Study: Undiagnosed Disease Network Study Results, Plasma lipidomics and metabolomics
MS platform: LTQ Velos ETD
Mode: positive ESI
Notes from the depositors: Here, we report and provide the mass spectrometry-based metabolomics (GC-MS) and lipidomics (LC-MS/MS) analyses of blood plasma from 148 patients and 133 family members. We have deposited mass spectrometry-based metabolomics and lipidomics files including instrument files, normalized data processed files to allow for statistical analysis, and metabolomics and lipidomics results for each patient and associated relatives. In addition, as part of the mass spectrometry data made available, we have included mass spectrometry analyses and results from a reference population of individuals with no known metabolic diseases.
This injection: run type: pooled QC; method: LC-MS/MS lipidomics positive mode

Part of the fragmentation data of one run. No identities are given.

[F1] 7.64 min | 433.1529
m/z 215.101, RelativeIntensity 14
m/z 223.019, RelativeIntensity 10
m/z 244.992, RelativeIntensity 9
m/z 271.151, RelativeIntensity 13
m/z 279.084, RelativeIntensity 37
m/z 321.012, RelativeIntensity 28
m/z 335.127, RelativeIntensity 93
m/z 377.057, RelativeIntensity 100
m/z 415.299, RelativeIntensity 5

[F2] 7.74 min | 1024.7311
m/z 104.107, RelativeIntensity 58
m/z 184.074, RelativeIntensity 100
m/z 478.330, RelativeIntensity 9
m/z 496.340, RelativeIntensity 54
m/z 511.389, RelativeIntensity 10
m/z 529.400, RelativeIntensity 58

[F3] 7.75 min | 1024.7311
m/z 478.295, RelativeIntensity 15
m/z 496.307, RelativeIntensity 84
m/z 510.321, RelativeIntensity 6
m/z 511.373, RelativeIntensity 15
m/z 529.361, RelativeIntensity 100
m/z 543.407, RelativeIntensity 6
m/z 599.421, RelativeIntensity 20
m/z 632.393, RelativeIntensity 22

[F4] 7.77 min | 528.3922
m/z 184.049, RelativeIntensity 36
m/z 510.374, RelativeIntensity 100
m/z 511.373, RelativeIntensity 17

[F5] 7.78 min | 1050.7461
m/z 104.107, RelativeIntensity 59
m/z 184.074, RelativeIntensity 100
m/z 504.346, RelativeIntensity 9
m/z 511.389, RelativeIntensity 10
m/z 522.356, RelativeIntensity 56
m/z 529.400, RelativeIntensity 58

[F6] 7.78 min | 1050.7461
m/z 504.260, RelativeIntensity 17
m/z 511.296, RelativeIntensity 17
m/z 522.257, RelativeIntensity 100
m/z 528.490, RelativeIntensity 5
m/z 529.292, RelativeIntensity 99
m/z 536.268, RelativeIntensity 6
m/z 543.315, RelativeIntensity 6
m/z 625.325, RelativeIntensity 23
m/z 632.337, RelativeIntensity 26

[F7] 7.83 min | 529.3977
m/z 104.107, RelativeIntensity 41
m/z 105.110, RelativeIntensity 9
m/z 184.074, RelativeIntensity 100
m/z 185.077, RelativeIntensity 23
m/z 512.392, RelativeIntensity 11

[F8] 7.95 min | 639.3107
m/z 393.087, RelativeIntensity 4
m/z 394.090, RelativeIntensity 8
m/z 395.092, RelativeIntensity 6
m/z 526.184, RelativeIntensity 14
m/z 527.187, RelativeIntensity 28
m/z 582.246, RelativeIntensity 23
m/z 583.249, RelativeIntensity 100
m/z 639.312, RelativeIntensity 16

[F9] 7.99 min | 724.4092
m/z 339.225, RelativeIntensity 36
m/z 487.443, RelativeIntensity 16
m/z 606.322, RelativeIntensity 15
m/z 637.255, RelativeIntensity 37
m/z 638.384, RelativeIntensity 100
m/z 656.242, RelativeIntensity 20
m/z 663.246, RelativeIntensity 17
m/z 665.505, RelativeIntensity 23
m/z 668.356, RelativeIntensity 18
m/z 675.651, RelativeIntensity 23
m/z 680.457, RelativeIntensity 20
m/z 690.479, RelativeIntensity 23
m/z 706.503, RelativeIntensity 64
m/z 707.576, RelativeIntensity 51

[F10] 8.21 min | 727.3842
m/z 369.184, RelativeIntensity 11
m/z 557.207, RelativeIntensity 4
m/z 613.269, RelativeIntensity 36
m/z 669.332, RelativeIntensity 100
m/z 670.341, RelativeIntensity 7
m/z 727.386, RelativeIntensity 25

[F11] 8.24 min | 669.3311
m/z 181.026, RelativeIntensity 16
m/z 245.094, RelativeIntensity 7
m/z 283.110, RelativeIntensity 11
m/z 313.120, RelativeIntensity 28
m/z 369.183, RelativeIntensity 100
m/z 557.207, RelativeIntensity 51
m/z 613.269, RelativeIntensity 100
m/z 669.332, RelativeIntensity 50

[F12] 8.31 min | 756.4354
m/z 313.190, RelativeIntensity 6
m/z 341.710, RelativeIntensity 6
m/z 363.810, RelativeIntensity 4
m/z 612.786, RelativeIntensity 4
m/z 635.169, RelativeIntensity 15
m/z 669.257, RelativeIntensity 100
m/z 671.248, RelativeIntensity 10
m/z 738.219, RelativeIntensity 7
m/z 739.438, RelativeIntensity 4
m/z 747.070, RelativeIntensity 24
m/z 748.001, RelativeIntensity 6
